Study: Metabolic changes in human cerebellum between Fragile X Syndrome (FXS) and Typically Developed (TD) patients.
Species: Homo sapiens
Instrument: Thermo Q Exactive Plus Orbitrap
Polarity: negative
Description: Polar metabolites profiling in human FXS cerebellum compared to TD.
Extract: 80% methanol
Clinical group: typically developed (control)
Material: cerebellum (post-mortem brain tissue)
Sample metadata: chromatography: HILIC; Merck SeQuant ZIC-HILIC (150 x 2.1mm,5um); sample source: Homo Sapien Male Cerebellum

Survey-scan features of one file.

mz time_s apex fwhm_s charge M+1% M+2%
101.998 155 7.7e4 9 - - -
910.473 155 4.3e4 6 - - -
574.269 155 3.7e4 9 1 31 -
958.518 155 3.1e4 6 2 79 -
729.025 155 2.5e4 6 - - -
79.782 155 2.2e4 9 - - -
714.353 156 8.4e4 12 3 69 -
724.031 156 8.0e4 15 - - -
724.366 156 4.5e4 12 - - -
553.189 156 4.0e4 10 - - -
588.285 156 3.9e4 10 1 33 -
425.110 156 3.7e4 20 - - -
411.094 156 3.9e4 18 - - -
157.051 158 1.8e5 6 - - -
186.078 158 1.8e5 6 - - -
136.050 158 1.7e5 6 - - -
150.066 158 1.7e5 6 - - -
163.062 158 1.6e5 6 - - -
118.040 158 1.6e5 6 - - -
133.051 158 1.5e5 6 - - -
159.066 158 1.5e5 6 - - -
82.028 158 1.4e5 6 - - -
122.035 158 1.3e5 6 - - -
107.024 158 1.2e5 6 - - -
124.050 158 1.2e5 6 - - -
147.067 158 1.2e5 6 - - -
198.078 158 1.1e5 6 - - -
173.082 158 9.6e4 6 - - -
144.056 158 8.3e4 4 - - -
220.064 158 6.5e4 32 - - -
125.034 158 6.5e4 4 - - -
111.055 158 6.5e4 7 - - -
108.019 158 6.1e4 6 - - -
225.089 158 5.1e4 3 - - -
97.039 158 4.9e4 7 - - -
239.105 158 4.7e4 4 - - -
727.038 158 4.4e4 6 - - -
230.104 158 4.1e4 4 - - -
228.089 158 4.0e4 4 - - -
237.090 158 3.9e4 4 - - -
223.073 158 3.5e4 4 - - -
227.104 158 3.5e4 6 - - -
97.028 158 3.4e4 20 - - -
224.093 158 3.0e4 4 - - -
164.895 158 3.0e4 20 - - -
255.100 158 2.9e4 5 - - -
243.100 158 2.7e4 4 - - -
241.084 158 2.7e4 4 - - -
229.084 158 2.4e4 4 - - -
602.301 158 2.4e4 11 - - -
72.008 158 2.1e4 18 - - -
226.073 158 2.0e4 4 - - -
139.006 159 2.7e4 35 - - -
614.537 159 2.4e4 9 - - -
183.138 159 2.2e4 15 - - -
213.143 160 2.2e4 32 - - -
131.035 162 6.2e4 6 - - -
183.102 162 2.0e4 16 - - -
169.086 163 2.5e4 7 - - -
74.989 163 2.0e4 12 - - -
99.044 165 2.4e4 35 - - -
207.138 165 2.4e4 19 - - -
152.071 166 2.3e4 12 - - -
111.044 166 2.1e4 18 - - -
165.077 166 2.0e4 6 - - -
166.065 168 7.5e4 348 - - -
130.050 168 2.5e4 31 - - -
156.066 169 2.4e4 26 - - -
93.000 169 2.2e4 12 - - -
122.966 169 2.0e4 9 - - -
146.071 172 6.8e4 12 - - -
210.078 172 5.9e4 9 - - -
149.046 172 5.1e4 9 - - -
146.035 172 4.6e4 12 - - -
133.040 172 4.3e4 9 - - -
161.082 172 4.2e4 12 - - -
212.094 172 3.7e4 7 - - -
159.102 172 2.9e4 57 - - -
146.054 172 2.7e4 7 - - -
229.084 172 2.3e4 9 - - -
130.040 174 1.5e5 10 - - -
119.060 174 3.5e4 9 - - -
203.093 174 3.2e4 10 - - -
164.046 174 2.8e4 7 - - -
204.124 174 2.8e4 21 - - -
147.027 174 2.5e4 19 - - -
178.061 174 2.0e4 6 - - -
118.040 175 1.1e5 10 - - -
200.093 175 4.8e4 9 - - -
108.055 175 3.1e4 9 - - -
172.142 175 2.9e4 45 - - -
204.088 175 2.9e4 7 - - -
946.013 175 2.3e4 10 - - -
218.104 175 2.1e4 7 - - -
176.082 175 2.1e4 7 - - -
131.035 177 1.8e5 10 - - -
188.092 177 8.1e4 31 - - -
189.077 177 8.1e4 12 - - -
172.062 177 6.7e4 9 - - -
225.089 177 5.5e4 9 - - -
160.051 177 5.5e4 9 - - -
202.073 177 5.1e4 12 - - -
216.089 177 4.5e4 9 - - -
119.024 177 4.3e4 12 - - -
214.073 177 3.6e4 10 - - -
158.046 177 3.6e4 7 - - -
183.067 177 3.6e4 9 - - -
211.073 177 3.5e4 7 - - -
135.066 177 3.4e4 7 - - -
162.077 177 3.4e4 9 - - -
200.057 177 3.4e4 7 - - -
150.030 177 2.9e4 10 - - -
107.049 177 2.9e4 34 - - -
174.078 177 2.9e4 7 - - -
158.071 177 2.9e4 6 - - -
223.073 177 2.7e4 3 - - -
174.066 177 2.7e4 9 - - -
135.030 177 2.7e4 7 - - -
199.097 177 2.6e4 9 - - -
199.062 177 2.5e4 7 - - -
155.070 177 2.4e4 15 - - -
102.055 178 2.5e4 20 - - -
709.688 178 2.5e4 9 - - -
180.015 180 5.3e4 16 - - -
132.048 180 4.6e4 16 - - -
74.989 180 2.2e4 7 - - -
217.853 180 2.1e4 29 - - -
714.687 181 4.1e4 9 - - -
135.944 182 3.5e4 113 - - -
214.073 182 3.2e4 7 - - -
263.104 182 2.8e4 34 - - -
127.050 182 2.7e4 20 - - -
120.019 182 2.3e4 6 - - -
151.039 182 2.1e4 20 - - -
91.029 185 1.7e5 20 - - -
131.035 185 1.4e5 7 - - -
201.077 185 4.4e4 7 - - -
289.980 185 4.3e4 22 - - -
184.062 185 4.2e4 7 - - -
133.059 185 3.9e4 18 - - -
164.046 185 3.3e4 7 - - -
178.050 185 2.9e4 23 - - -
200.057 185 2.9e4 6 - - -
135.066 185 2.3e4 7 - - -
945.512 185 2.2e4 13 - - -
223.073 185 2.1e4 6 - - -
240.089 185 2.0e4 7 - - -
130.050 187 2.4e4 26 - - -
926.987 188 2.4e4 12 - - -
152.071 188 2.0e4 7 - - -
142.050 190 2.9e4 31 - - -
946.014 190 2.8e4 9 - - -
146.035 191 3.7e4 7 - - -
210.078 191 3.4e4 7 - - -
119.024 191 2.4e4 6 - - -
183.138 191 2.2e4 23 - - -
108.038 191 2.1e4 7 - - -
150.030 193 3.4e4 13 - - -
145.086 193 2.6e4 104 - - -
177.041 193 2.4e4 9 - - -
169.086 193 2.2e4 29 - - -
121.040 197 1.8e5 13 - - -
117.055 197 1.5e5 18 - - -
926.988 197 3.3e4 19 - - -
186.114 197 2.1e4 9 - - -
72.008 199 3.7e4 83 - - -
147.027 199 2.3e4 23 - - -
137.891 199 2.0e4 9 - - -
103.998 200 8.3e4 145 - - -
170.081 200 4.1e4 26 - - -
176.038 200 3.1e4 15 - - -
138.019 200 2.1e4 12 - - -
82.960 200 2.0e4 28 - - -
926.486 201 3.5e4 25 - - -
146.027 201 3.1e4 19 - - -
91.930 201 2.3e4 44 - - -
202.073 203 1.1e5 7 - - -
213.089 203 8.8e4 6 - - -
216.089 203 8.8e4 6 - - -
225.089 203 8.4e4 5 - - -
160.051 203 8.1e4 6 - - -
161.046 203 7.8e4 7 - - -
158.046 203 7.7e4 6 - - -
201.077 203 7.6e4 6 - - -
200.094 203 7.5e4 7 - - -
214.073 203 6.8e4 6 - - -
211.073 203 6.1e4 6 - - -
237.089 203 6.0e4 4 - - -
108.055 203 5.8e4 10 - - -
228.089 203 5.6e4 6 - - -
203.093 203 4.9e4 7 - - -
162.078 203 4.7e4 10 - - -
239.105 203 4.5e4 4 - - -
241.084 203 3.9e4 5 - - -
199.062 203 3.8e4 6 - - -
201.089 203 3.7e4 6 - - -
227.105 203 3.7e4 6 - - -
229.084 203 3.4e4 4 - - -
257.116 203 3.3e4 3 - - -
266.116 203 3.2e4 3 - - -
